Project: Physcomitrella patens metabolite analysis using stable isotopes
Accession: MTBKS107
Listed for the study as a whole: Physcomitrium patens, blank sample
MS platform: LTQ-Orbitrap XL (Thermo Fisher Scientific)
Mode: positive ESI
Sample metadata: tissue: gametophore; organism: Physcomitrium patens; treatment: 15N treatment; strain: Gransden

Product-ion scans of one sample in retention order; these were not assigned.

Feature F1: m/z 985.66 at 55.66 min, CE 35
**+++ over 20%** 683.40	684.51	707.32
**++ 5 to 20%** 521.40	708.55	825.56

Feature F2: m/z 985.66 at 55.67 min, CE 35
**+++ over 20%** 283.38	401.07	483.31	505.41	527.44	530.61	549.35	578.36	613.36	625.10	642.54	643.67	644.51	659.81	705.27	732.65	788.19	809.47	853.70	922.24	935.46	968.69

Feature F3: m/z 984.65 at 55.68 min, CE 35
**+++ over 20%** 338.36	355.36	367.15	441.57	507.63	593.38	625.68	641.41	642.13	643.59	653.55	666.79	688.29	705.12	787.60	819.31	842.69	855.95	915.79	920.41	966.16	967.75

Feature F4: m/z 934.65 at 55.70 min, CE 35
**+++ over 20%** 313.33	337.39	575.59	576.52	593.06	737.57	876.95	917.92
**++ 5 to 20%** 288.31	457.64	511.57	544.86	573.77	631.46	645.20	675.81	723.49	777.20	799.59	848.21	903.29	916.81

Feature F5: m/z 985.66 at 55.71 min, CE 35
**+++ over 20%** 683.43	684.45	707.45	708.52
**++ 5 to 20%** 825.63	826.61
**+ up to 5%** 545.54

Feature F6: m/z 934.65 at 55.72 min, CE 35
**+++ over 20%** 313.32	314.43	315.44	337.28	338.14	341.23	512.05	576.15	577.55	652.10	657.53	714.19	727.33	754.99	759.16	798.23	813.16	836.52	853.42	890.24	892.21	917.30

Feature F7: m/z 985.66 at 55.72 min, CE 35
**+++ over 20%** 293.54	311.41	364.67	372.14	430.12	532.04	608.76	641.68	642.55	643.65	644.63	701.74	715.77	777.50	804.38	848.55	866.71	881.93	898.93	925.46	967.26
**++ 5 to 20%** 597.28

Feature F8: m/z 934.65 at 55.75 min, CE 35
**+++ over 20%** 313.30	314.50	337.33	487.61	575.45	576.57
**++ 5 to 20%** 338.34	395.49	560.29	571.45	593.44	594.16	638.20	652.75	657.66	701.44	738.44	807.72	852.81	867.96	916.43	934.84

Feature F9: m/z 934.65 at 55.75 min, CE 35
**+++ over 20%** 313.69	314.43	385.31	473.56	485.47	576.35	577.45	594.60	657.54	739.38	755.40	886.71	904.37	917.76	919.00
**++ 5 to 20%** 593.31	595.81	679.78	697.71	751.18	757.62	837.34

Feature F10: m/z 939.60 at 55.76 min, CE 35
**+++ over 20%** 659.39	683.35
**++ 5 to 20%** 660.46	684.51	777.49
**+ up to 5%** 497.39

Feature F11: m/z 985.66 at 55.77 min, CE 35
**+++ over 20%** 683.40	684.47	707.39	708.53
**++ 5 to 20%** 521.47	825.58
**+ up to 5%** 545.16

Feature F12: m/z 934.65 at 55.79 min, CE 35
**+++ over 20%** 313.31	576.47	592.38	814.85	889.11
**++ 5 to 20%** 314.17	337.38	383.65	575.44	589.08	593.75	616.52	684.35	737.99	763.58	773.37	789.37	836.86	898.86	902.09	917.70	919.25

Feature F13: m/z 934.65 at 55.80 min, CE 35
**+++ over 20%** 315.19	333.39	337.75	389.87	570.40	575.67	577.48	593.26	643.57	657.38	758.77	855.42
**++ 5 to 20%** 356.18	389.15	430.32	543.22	574.84	789.84	806.94	817.90	836.78	920.07

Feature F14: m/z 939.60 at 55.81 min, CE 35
**+++ over 20%** 659.45	683.36
**++ 5 to 20%** 497.46	660.45	684.36	777.57

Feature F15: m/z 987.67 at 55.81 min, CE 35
**+++ over 20%** 683.39	684.49	707.37	708.37
**++ 5 to 20%** 521.72
**+ up to 5%** 708.99	825.61

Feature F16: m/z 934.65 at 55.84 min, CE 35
**+++ over 20%** 313.31	314.55	337.28	575.56	576.63	593.09	853.59	917.44
**++ 5 to 20%** 353.31	356.79	404.21	482.03	548.34	591.25	593.96	607.52	655.79	737.46	810.50	849.71	871.35	875.75

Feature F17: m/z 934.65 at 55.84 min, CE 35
**+++ over 20%** 313.28	314.40	315.33	320.58	338.24	528.11	576.51	581.21	593.34	628.46	654.98	703.71	735.84	790.64	833.43	855.67	858.90	865.35	877.38	890.99	895.14	917.88

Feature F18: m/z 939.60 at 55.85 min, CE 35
**+++ over 20%** 659.40	683.36
**++ 5 to 20%** 660.38	684.45	777.55
**+ up to 5%** 497.38

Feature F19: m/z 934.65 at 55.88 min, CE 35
**+++ over 20%** 313.40	337.32	338.25	575.41	576.45	592.93	593.96	688.36	730.78	756.05
**++ 5 to 20%** 314.46	497.31	553.68	647.42	738.89	753.44	853.80	867.22	875.68	908.46	917.30	919.67

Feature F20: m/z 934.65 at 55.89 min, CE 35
**+++ over 20%** 313.31	365.21	377.29	446.04	447.73	559.17	576.40	577.39	599.61	628.36	655.42	659.60	685.36	707.67	720.41	739.15	808.66	810.10	873.87	886.53	890.15	901.24

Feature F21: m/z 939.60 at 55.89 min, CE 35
**+++ over 20%** 659.44	683.43
**++ 5 to 20%** 497.38	660.42	684.42	777.52

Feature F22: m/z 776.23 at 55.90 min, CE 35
**+++ over 20%** 267.05	281.13	296.99	341.03	355.08	371.06	429.04	445.06	497.26	502.97	518.93	740.61
**++ 5 to 20%** 264.88	325.09	494.13	495.44	520.46	521.19	522.36	523.44	595.72	739.90

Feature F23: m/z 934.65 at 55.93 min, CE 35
**+++ over 20%** 313.28	314.35	336.92	337.54	338.39	575.51	593.20
**++ 5 to 20%** 576.39	585.54	655.41	707.44	718.66	737.22	738.28	748.56	853.32	871.71	889.23	899.48	916.06	916.77	918.18

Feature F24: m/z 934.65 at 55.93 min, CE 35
**+++ over 20%** 313.00	314.33	339.17	573.61	576.52	646.46	657.26	700.62	706.64	712.39	745.30	753.27	777.78	829.66	862.34	869.39	873.49	875.93	879.82	887.57	900.20	918.37

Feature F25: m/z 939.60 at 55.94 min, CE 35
**+++ over 20%** 659.43	683.39
**++ 5 to 20%** 497.41	660.55	684.51	777.54

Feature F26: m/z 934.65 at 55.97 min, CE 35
**+++ over 20%** 313.35	337.28	575.36	592.50	593.28
**++ 5 to 20%** 314.47	562.00	576.43	589.93	594.31	657.42	707.47	720.38	729.72	730.44	753.34	754.60	811.39	859.78	891.04	914.47	916.50

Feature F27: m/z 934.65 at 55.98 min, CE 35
**+++ over 20%** 313.81	314.49	337.27	338.27	339.01	362.90	510.37	512.55	559.55	595.08	627.23	652.15	656.19	658.17	684.71	720.28	767.51	867.74	872.97	876.13	887.32	918.79

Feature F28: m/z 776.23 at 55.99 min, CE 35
**+++ over 20%** 267.14	281.13	355.09	371.02	429.06	444.98	502.56	503.18	740.13	740.83
**++ 5 to 20%** 297.06	325.26	341.17	494.34	497.62	518.67	521.49	522.50	523.34	712.45	757.60	758.60

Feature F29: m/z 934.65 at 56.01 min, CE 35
**+++ over 20%** 313.31	314.44	337.33	575.63	576.35	592.10	593.18	871.72
**++ 5 to 20%** 338.39	339.15	412.31	443.35	574.99	607.28	657.33	683.52	684.90	737.07	737.84	778.32	801.41	917.62

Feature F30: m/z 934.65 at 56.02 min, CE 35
**+++ over 20%** 313.27	314.22	315.24	320.51	336.94	337.67	476.47	576.59	577.71	587.30	594.47	629.38	658.38	681.40	710.43	741.55	748.71	850.30	874.38	881.59	900.88	919.12

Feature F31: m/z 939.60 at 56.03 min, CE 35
**+++ over 20%** 659.37	683.39
**++ 5 to 20%** 497.37	660.41	684.41	777.53

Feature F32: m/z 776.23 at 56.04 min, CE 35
**+++ over 20%** 267.14	281.14	296.91	341.20	355.05	370.97	429.02	444.93	496.40	503.03	739.55	740.48
**++ 5 to 20%** 249.17	251.07	265.23	299.72	502.20	518.60	521.47	522.33	523.55	758.79

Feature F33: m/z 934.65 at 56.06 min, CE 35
**+++ over 20%** 313.31	337.29	575.53	576.51	592.77
**++ 5 to 20%** 314.54	402.47	441.31	447.64	594.01	657.62	719.51	737.51	738.46	752.91	754.37	825.37	867.70	903.47	904.35	913.72	916.35

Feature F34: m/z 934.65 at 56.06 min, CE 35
**+++ over 20%** 313.17	335.21	337.27	389.29	497.40	509.52	548.21	575.12	577.20	587.35	594.86	657.21	676.81	679.34	684.88	708.70	720.00	749.58	833.95	839.28	861.67	918.78

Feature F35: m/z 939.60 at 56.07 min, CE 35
**+++ over 20%** 659.37	683.37
**++ 5 to 20%** 497.43	660.40	684.45	777.60
**+ up to 5%** 521.44

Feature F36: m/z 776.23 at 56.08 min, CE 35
**+++ over 20%** 281.08	341.09	355.13	370.96	428.94	445.01	502.83	739.88	740.65
**++ 5 to 20%** 249.13	250.95	267.04	297.12	298.99	325.05	388.53	494.42	497.32	518.62	522.49	523.46	757.77

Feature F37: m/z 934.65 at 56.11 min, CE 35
**+++ over 20%** 313.44	314.37	575.79	576.56	577.32	648.25	699.38	756.55	801.33	804.96	871.03	876.77	890.34	901.35	919.23
**++ 5 to 20%** 617.70	685.12	747.76	813.32	850.84	854.25	869.33

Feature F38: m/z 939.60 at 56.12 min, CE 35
**+++ over 20%** 659.45	683.38
**++ 5 to 20%** 497.40	660.47	684.41	777.51

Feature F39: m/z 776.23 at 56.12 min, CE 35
**+++ over 20%** 281.10	341.12	355.19	371.07	429.06	444.98	502.94	518.77	739.83	740.50
**++ 5 to 20%** 223.00	249.13	251.06	267.23	297.01	325.06	358.71	388.59	521.32	522.34	716.70	757.24

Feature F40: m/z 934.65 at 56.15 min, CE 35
**+++ over 20%** 313.33	314.44	337.26	575.55	576.39	593.41	656.40	872.62
**++ 5 to 20%** 338.23	489.25	499.43	557.02	577.01	589.50	592.47	594.30	607.56	657.37	707.83	737.60	743.96	877.60

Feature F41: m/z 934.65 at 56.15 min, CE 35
**+++ over 20%** 313.20	314.34	315.53	479.41	483.28	576.53	577.63	589.48	647.56	658.00	715.34	778.40	817.64	828.51	843.35	855.00	873.01	874.76	890.88	891.66	918.70	919.63

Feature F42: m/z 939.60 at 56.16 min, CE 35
**+++ over 20%** 659.44	683.45
**++ 5 to 20%** 660.39	684.46	777.59
**+ up to 5%** 497.35	521.47

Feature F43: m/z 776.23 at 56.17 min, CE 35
**+++ over 20%** 281.16	341.11	355.13	370.93	429.01	445.02	502.98	518.72	740.09	740.72
**++ 5 to 20%** 249.06	251.15	265.12	267.07	296.81	298.72	325.16	494.06	495.61	502.28	523.44	759.67

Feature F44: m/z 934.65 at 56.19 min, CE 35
**+++ over 20%** 313.37	337.36	575.46	576.53	593.16
**++ 5 to 20%** 314.36	338.30	383.35	461.50	499.40	592.35	593.87	619.17	754.40	769.73	844.54	875.79	916.69
**+ up to 5%** 494.28	808.00	810.62	847.61

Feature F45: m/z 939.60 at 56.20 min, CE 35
**+++ over 20%** 659.40	683.39
**++ 5 to 20%** 497.33	660.46	684.42	777.56
**+ up to 5%** 521.36

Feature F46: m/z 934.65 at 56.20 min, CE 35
**+++ over 20%** 313.43	315.49	337.70	387.07	431.32	577.52	596.58	617.78	629.92	639.01	683.33	721.03	757.74	758.50	785.81	833.16	843.96	877.18	890.42	904.09	918.43	919.16

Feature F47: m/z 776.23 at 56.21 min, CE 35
**+++ over 20%** 281.16	340.94	355.10	371.04	428.94	445.04	502.97	518.74	740.06	740.78
**++ 5 to 20%** 249.10	265.10	267.05	296.89	325.10	442.46	493.98	495.32	522.38	523.25	738.55	759.03

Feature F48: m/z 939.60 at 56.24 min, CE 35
**+++ over 20%** 659.45	683.42
**++ 5 to 20%** 497.40	660.45	684.49	777.54

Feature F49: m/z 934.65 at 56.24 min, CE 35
**+++ over 20%** 313.17	314.44	385.42	413.44	576.46	577.57	595.63	605.16	631.01	655.66	657.88	683.16	684.49	816.04	817.12	824.56	833.78	851.71	873.94	885.88	904.60	917.34

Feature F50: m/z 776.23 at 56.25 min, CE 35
**+++ over 20%** 281.05	355.15	370.92	428.99	445.04	502.86	518.84	740.65
**++ 5 to 20%** 249.02	250.98	265.08	267.12	296.61	297.24	325.01	341.00	495.45	724.35	739.16	740.04	757.60	759.07

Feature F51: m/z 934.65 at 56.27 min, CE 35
**+++ over 20%** 313.34	337.27	575.44	592.97
**++ 5 to 20%** 314.41	338.29	407.40	576.30	591.96	593.63	594.31	656.31	677.25	737.43	754.39	763.86	773.70	818.84	850.80	891.31	903.67	917.36

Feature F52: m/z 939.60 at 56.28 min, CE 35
**+++ over 20%** 659.42	683.40
**++ 5 to 20%** 497.38	521.35	660.39	684.43	777.59

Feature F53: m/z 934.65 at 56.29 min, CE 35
**+++ over 20%** 314.36	576.51	657.42	745.46	918.97
**++ 5 to 20%** 313.21	339.00	373.79	477.36	535.20	670.21	683.46	706.51	754.24	779.72	787.70	794.32	817.44	829.62	867.58	868.87	874.34

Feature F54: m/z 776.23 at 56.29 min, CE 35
**+++ over 20%** 267.14	281.19	341.12	355.10	371.01	429.05	445.06	502.84	740.28
**++ 5 to 20%** 251.03	265.03	297.05	325.06	358.66	388.73	518.74	757.61	759.27
**+ up to 5%** 298.87	428.41	493.79	717.26

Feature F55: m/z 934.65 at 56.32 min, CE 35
**+++ over 20%** 271.19	313.29	314.25	337.37	567.06	575.62	593.49	736.43	738.42	755.15	852.67	853.60
**++ 5 to 20%** 339.67	576.42	645.11	650.38	660.72	746.44	755.76	891.62	899.45	902.54

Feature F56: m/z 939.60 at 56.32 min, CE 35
**+++ over 20%** 659.40	683.40
**++ 5 to 20%** 497.33	660.43	684.38	777.55
**+ up to 5%** 521.41

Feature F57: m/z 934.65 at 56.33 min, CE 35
**+++ over 20%** 313.35	314.29	481.33	495.36	504.16	557.56	576.69	617.54	657.50	683.39	689.93	694.62	746.33	774.23	775.48	847.62	890.39	918.37
**++ 5 to 20%** 370.60	516.97	575.61	577.49

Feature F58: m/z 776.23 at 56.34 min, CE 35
**+++ over 20%** 281.15	341.16	355.19	371.01	428.98	444.96	503.04	518.81	739.71	740.62
**++ 5 to 20%** 251.05	267.14	296.89	325.12	492.41	493.44	494.38	495.35	502.32	520.25	522.61	757.70

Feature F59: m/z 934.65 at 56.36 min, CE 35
**+++ over 20%** 313.28	314.51	337.41	419.40	498.23	575.50	576.64	581.08	592.50	747.41	750.93	755.12	759.82	762.77	821.82	917.78
**++ 5 to 20%** 593.52	613.58	627.33	660.86	662.80	818.83

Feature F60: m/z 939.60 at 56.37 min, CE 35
**+++ over 20%** 659.40	683.37
**++ 5 to 20%** 497.42	521.42	660.46	684.40	777.58

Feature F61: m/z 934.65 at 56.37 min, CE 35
**+++ over 20%** 657.35	683.46
**++ 5 to 20%** 313.04	364.71	365.44	501.66	521.13	559.43	576.28	587.58	594.60	653.47	655.59	697.35	763.78	799.62	836.44	855.51	869.34	886.63	889.89	918.71

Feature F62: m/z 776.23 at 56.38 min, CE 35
**+++ over 20%** 281.17	297.09	341.00	355.14	371.05	429.05	444.87	495.23	502.87	740.38
**++ 5 to 20%** 249.08	267.26	298.82	325.10	442.60	492.02	493.45	494.37	496.28	518.92	524.42	757.72

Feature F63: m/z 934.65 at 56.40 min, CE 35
**+++ over 20%** 313.42	314.44	337.36	449.29	575.53	576.18	593.03	594.31	603.29	625.25	647.61	656.54	657.63	734.42	820.93	839.99	871.24	875.06	890.31	900.47	916.92	917.93
